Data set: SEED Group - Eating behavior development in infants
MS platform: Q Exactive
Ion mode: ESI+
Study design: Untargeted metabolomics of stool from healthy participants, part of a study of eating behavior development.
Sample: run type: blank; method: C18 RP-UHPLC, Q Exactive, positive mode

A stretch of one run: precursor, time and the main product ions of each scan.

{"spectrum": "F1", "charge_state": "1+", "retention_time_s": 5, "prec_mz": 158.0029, "ms2": [[125.002,999],[106.992,457],[97.008,369],[78.997,76]]}

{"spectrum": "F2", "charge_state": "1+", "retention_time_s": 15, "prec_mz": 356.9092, "ms2": [[288.922,273],[220.934,667],[148.926,42],[90.977,999]]}

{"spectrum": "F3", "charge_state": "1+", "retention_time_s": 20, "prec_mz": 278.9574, "ms2": [[278.957,999],[246.951,34],[204.044,24],[189.001,21],[174.984,8],[170.970,184],[164.921,62],[149.023,52],[57.070,7]]}

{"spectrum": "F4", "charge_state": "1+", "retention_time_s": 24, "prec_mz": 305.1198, "ms2": [[305.121,999],[300.038,34],[263.904,32],[241.006,21],[232.087,21],[231.084,264],[231.021,17],[205.056,49],[168.063,20],[140.068,47]]}

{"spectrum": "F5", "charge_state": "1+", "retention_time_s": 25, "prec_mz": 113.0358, "ms2": [[113.036,632],[108.958,113],[107.001,159],[104.031,621],[102.022,81],[100.029,116],[91.023,635],[90.948,411],[88.990,51],[84.015,46],[82.018,133],[81.014,64],[79.018,58],[72.937,999],[71.940,56],[67.054,47],[60.958,62],[56.965,483]]}

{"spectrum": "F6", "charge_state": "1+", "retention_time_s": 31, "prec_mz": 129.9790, "ms2": [[124.974,104],[120.024,119],[113.964,78],[107.001,42],[106.963,233],[102.022,49],[97.008,422],[88.953,999],[88.076,98],[87.004,188],[84.960,73],[78.997,50],[60.958,80],[56.965,183]]}

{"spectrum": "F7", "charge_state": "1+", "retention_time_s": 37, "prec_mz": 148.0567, "ms2": [[148.057,55],[139.052,380],[138.043,46],[133.979,104],[130.966,50],[130.086,97],[130.008,53],[128.040,106],[128.019,79],[126.044,244],[124.974,138],[123.964,197],[121.966,67],[120.024,59],[117.038,70],[114.044,194],[113.036,74],[106.963,248],[105.039,450],[105.033,486],[104.031,68],[102.970,73],[97.008,123],[96.033,74],[88.953,999],[87.044,50],[84.960,334],[56.965,232]]}

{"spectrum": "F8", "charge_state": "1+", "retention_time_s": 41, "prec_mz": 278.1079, "ms2": [[278.111,254],[274.917,42],[272.924,83],[265.912,45],[260.118,239],[259.115,999],[258.908,74],[254.910,155],[251.080,69],[250.939,57],[249.940,54],[236.949,112],[236.921,68],[233.069,152],[231.931,53],[219.109,79],[213.923,134],[207.055,117],[189.044,47],[163.028,146],[84.960,71]]}

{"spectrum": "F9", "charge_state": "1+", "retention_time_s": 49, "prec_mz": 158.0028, "ms2": [[153.956,43],[146.961,83],[135.945,52],[128.951,108],[126.044,50],[125.003,999],[106.992,410],[98.096,47],[97.008,386],[84.960,123],[78.997,61],[55.935,86]]}

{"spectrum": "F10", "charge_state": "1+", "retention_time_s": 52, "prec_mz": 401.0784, "ms2": [[401.079,999],[354.869,48],[321.121,641],[314.881,92],[304.892,39],[277.096,252],[251.081,39],[233.069,157],[232.928,122],[207.054,111],[55.055,29]]}

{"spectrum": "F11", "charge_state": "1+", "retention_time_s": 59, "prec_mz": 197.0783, "ms2": [[197.078,254],[188.060,157],[184.961,71],[179.991,55],[175.955,94],[174.985,999],[170.017,47],[156.975,73],[123.042,90],[112.076,64],[105.034,75],[102.970,113],[84.960,573],[56.965,42]]}

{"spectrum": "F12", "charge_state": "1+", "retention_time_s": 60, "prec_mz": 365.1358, "ms2": [[365.135,999],[354.871,215],[346.898,176],[337.349,32],[336.864,142],[318.905,50],[305.147,35],[304.144,160],[300.886,108],[251.080,45],[232.929,53],[102.129,32],[84.960,27],[51.963,25]]}

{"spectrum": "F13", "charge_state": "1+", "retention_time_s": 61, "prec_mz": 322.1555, "ms2": [[322.155,224],[304.144,301],[303.141,999],[277.095,59]]}

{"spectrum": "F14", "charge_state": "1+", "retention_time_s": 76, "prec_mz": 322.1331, "ms2": [[304.144,303],[303.141,999],[277.095,59],[263.136,48],[233.070,65],[207.054,50]]}

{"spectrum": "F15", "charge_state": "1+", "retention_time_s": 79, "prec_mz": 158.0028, "ms2": [[153.956,48],[146.961,87],[135.945,59],[128.951,147],[125.003,999],[106.992,392],[97.008,386],[84.960,171],[78.997,68],[55.935,115]]}

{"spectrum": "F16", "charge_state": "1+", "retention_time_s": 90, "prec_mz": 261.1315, "ms2": [[261.131,999],[258.909,51],[251.937,12],[250.937,129],[249.904,35],[244.936,12],[243.922,31],[242.946,17],[242.924,10],[237.947,10],[237.908,10],[237.010,66],[234.919,26],[233.916,10],[232.964,12],[232.927,58],[220.926,14],[219.000,49],[214.945,38],[205.939,50],[176.940,10],[149.023,10],[134.997,23],[98.975,10],[90.977,38],[84.960,121],[81.070,13],[56.965,14]]}

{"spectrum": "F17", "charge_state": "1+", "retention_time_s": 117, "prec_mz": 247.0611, "ms2": [[247.061,51],[244.928,157],[242.923,158],[239.936,80],[235.925,46],[233.918,128],[231.930,45],[230.930,999],[224.934,73],[221.925,726],[219.017,50],[212.920,56],[204.933,42],[201.042,41],[200.947,232],[193.946,74],[191.941,314],[187.040,543],[183.102,50],[182.936,44],[178.038,41],[177.008,40],[158.997,61],[102.970,52],[84.960,413],[55.055,41]]}

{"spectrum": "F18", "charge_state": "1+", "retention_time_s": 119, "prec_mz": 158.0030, "ms2": [[146.961,52],[128.951,66],[125.003,999],[106.992,409],[97.008,378],[84.960,72],[78.997,65],[55.935,49]]}

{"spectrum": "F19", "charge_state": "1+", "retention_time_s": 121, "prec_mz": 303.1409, "ms2": [[303.141,999],[281.036,45],[257.038,29],[239.026,600],[231.084,394],[221.016,355]]}

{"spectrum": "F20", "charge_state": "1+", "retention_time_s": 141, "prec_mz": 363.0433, "ms2": [[363.043,552],[354.062,62],[353.059,999],[344.054,58],[339.042,40],[335.048,397],[317.036,78],[305.157,56],[303.140,54],[237.010,75],[232.928,40],[226.050,122],[208.039,243],[180.044,77],[134.996,41],[84.959,66],[81.069,147]]}

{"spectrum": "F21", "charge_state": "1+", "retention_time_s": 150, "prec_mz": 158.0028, "ms2": [[125.003,999],[106.992,399],[97.008,380],[78.997,64]]}

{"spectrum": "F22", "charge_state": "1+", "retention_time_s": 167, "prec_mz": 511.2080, "ms2": [[511.210,999],[485.302,16],[453.202,31],[452.220,6],[409.175,46],[365.148,25],[321.122,20],[303.110,12],[291.111,12],[277.095,66],[259.085,17],[251.080,68],[247.086,17],[233.070,128],[221.070,18],[207.054,93],[189.043,56],[181.039,15],[177.043,22],[163.028,80],[145.017,19],[133.017,6],[119.002,12],[100.991,13],[56.965,6]]}

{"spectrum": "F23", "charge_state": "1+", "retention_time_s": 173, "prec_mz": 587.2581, "ms2": [[542.256,83],[541.253,999],[497.227,85],[453.201,41],[365.149,54],[347.137,67],[321.122,141],[303.111,79],[277.095,417],[259.085,55],[251.080,247],[233.070,502],[207.054,313],[189.043,147],[163.028,171],[145.017,42]]}

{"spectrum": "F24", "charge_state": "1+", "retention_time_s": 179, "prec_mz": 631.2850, "ms2": [[586.283,111],[585.280,999],[541.252,98],[409.175,49],[391.164,80],[365.149,108],[347.138,90],[321.122,218],[303.111,80],[277.095,505],[259.085,72],[251.080,344],[233.070,696],[207.054,421],[189.043,204],[163.028,231],[145.017,48],[119.002,41]]}

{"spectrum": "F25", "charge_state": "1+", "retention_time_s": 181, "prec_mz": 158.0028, "ms2": [[125.003,999],[106.992,473],[97.008,399],[78.997,88]]}

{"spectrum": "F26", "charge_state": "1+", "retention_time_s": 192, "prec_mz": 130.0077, "ms2": [[120.024,250],[113.964,59],[106.963,57],[97.008,999],[88.953,260],[87.004,167],[78.997,124]]}

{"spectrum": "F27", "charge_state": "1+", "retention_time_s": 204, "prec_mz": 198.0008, "ms2": [[198.001,380],[179.990,46],[176.013,40],[174.985,999],[158.003,73],[156.974,79],[125.002,142],[106.992,66]]}

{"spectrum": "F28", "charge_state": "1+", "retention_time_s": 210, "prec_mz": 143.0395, "ms2": [[138.034,45],[120.981,51],[120.024,999],[102.970,168],[102.013,73],[97.008,191],[88.023,322],[84.960,892],[79.018,732],[78.997,45],[70.013,125],[56.965,64]]}

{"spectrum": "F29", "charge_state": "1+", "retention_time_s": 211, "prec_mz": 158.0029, "ms2": [[125.002,999],[106.992,609],[97.008,382],[78.997,137]]}

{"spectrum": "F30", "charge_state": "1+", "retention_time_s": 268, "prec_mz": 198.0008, "ms2": [[198.001,410],[179.990,47],[176.013,111],[174.985,999],[158.003,199],[156.974,69],[125.003,372],[106.992,156],[97.008,49]]}

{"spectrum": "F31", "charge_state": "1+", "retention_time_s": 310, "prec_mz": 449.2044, "ms2": [[403.200,110],[277.095,999],[251.080,140],[233.070,255],[207.054,102],[189.043,44],[163.028,57]]}

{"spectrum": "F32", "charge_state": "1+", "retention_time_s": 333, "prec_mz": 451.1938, "ms2": [[446.189,59],[428.178,183],[423.173,116],[410.166,57],[406.165,70],[405.162,999],[391.209,46],[387.151,327]]}

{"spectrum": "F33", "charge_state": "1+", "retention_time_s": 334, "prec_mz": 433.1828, "ms2": [[428.178,43],[423.172,100],[406.165,93],[405.162,999],[388.154,65],[387.653,92],[387.151,771],[378.146,107],[369.140,96],[351.128,74]]}

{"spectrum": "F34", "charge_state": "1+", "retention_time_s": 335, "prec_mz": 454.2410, "ms2": [[407.160,48],[387.151,51],[385.193,252],[368.186,71],[367.183,999],[349.172,238],[56.965,362]]}

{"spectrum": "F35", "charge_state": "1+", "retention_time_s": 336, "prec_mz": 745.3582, "ms2": [[601.360,122],[583.350,69],[423.172,122],[406.166,84],[405.162,999],[387.151,404],[369.141,43],[351.131,44],[250.989,93],[232.979,44],[89.060,57]]}

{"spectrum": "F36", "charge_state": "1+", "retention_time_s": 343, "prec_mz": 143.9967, "ms2": [[121.966,148],[102.970,66],[88.023,416],[84.960,263],[79.018,999],[70.013,171],[56.965,107]]}

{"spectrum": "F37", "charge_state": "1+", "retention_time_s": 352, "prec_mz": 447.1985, "ms2": [[442.194,42],[437.188,124],[420.181,77],[419.178,999],[402.171,57],[401.167,738],[392.161,50],[383.156,101],[365.143,62],[249.185,121],[189.164,40],[121.101,41],[107.086,42],[95.085,53]]}

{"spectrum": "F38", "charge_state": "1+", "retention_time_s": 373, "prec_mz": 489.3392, "ms2": [[489.340,999],[420.181,23],[419.177,34],[403.165,23],[402.170,107],[401.167,150],[384.159,18],[383.156,23],[365.144,8]]}

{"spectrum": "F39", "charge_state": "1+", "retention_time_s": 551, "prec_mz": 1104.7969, "ms2": [[255.232,242],[227.201,999],[199.169,283]]}

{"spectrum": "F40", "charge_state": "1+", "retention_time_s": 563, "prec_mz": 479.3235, "ms2": [[479.323,999],[311.135,64],[242.039,39],[180.836,38],[147.164,37],[124.937,323],[98.984,273]]}
